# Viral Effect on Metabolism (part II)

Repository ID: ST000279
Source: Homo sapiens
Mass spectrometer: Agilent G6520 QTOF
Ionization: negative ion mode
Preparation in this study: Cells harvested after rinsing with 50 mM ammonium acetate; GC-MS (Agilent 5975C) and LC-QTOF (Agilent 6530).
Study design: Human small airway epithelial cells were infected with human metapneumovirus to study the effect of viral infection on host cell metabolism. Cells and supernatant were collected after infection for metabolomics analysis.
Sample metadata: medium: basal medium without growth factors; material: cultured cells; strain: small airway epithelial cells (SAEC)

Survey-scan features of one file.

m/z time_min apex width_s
322.931 8.83 9.5e2 10
189.040 8.84 3.1e3 19
320.934 8.84 2.6e3 21
420.093 8.84 1.3e3 59
277.047 8.84 1.0e3 11
170.832 8.84 1.0e3 17
195.810 8.86 2.4e3 95
339.037 8.86 1.7e3 9
276.049 8.86 1.5e3 55
271.985 8.86 1.5e3 8
194.993 8.86 1.3e3 7
208.936 8.86 9.7e2 32
345.089 8.88 2.8e3 38
253.217 8.88 2.0e3 119
269.979 8.88 1.9e3 30
180.993 8.88 1.8e3 9
262.061 8.88 1.5e3 40
201.048 8.88 9.9e2 5
197.807 8.91 2.9e3 96
523.056 8.91 1.9e3 16
192.998 8.91 1.8e3 44
250.040 8.91 1.7e3 31
148.988 8.91 1.4e3 23
347.087 8.91 1.2e3 32
270.797 8.91 1.1e3 17
266.802 8.91 1.1e3 14
331.104 8.91 1.0e3 9
706.993 8.91 9.7e2 87
161.993 8.91 9.6e2 11
199.804 8.93 1.6e3 42
549.184 8.93 1.1e3 42
638.969 8.93 9.9e2 16
581.007 8.93 9.5e2 8
162.838 8.94 2.9e3 71
388.131 8.94 1.6e3 15
129.052 8.94 1.0e3 5
406.074 8.94 9.7e2 16
521.059 8.96 2.3e3 13
114.023 8.96 2.1e3 78
268.800 8.96 1.4e3 17
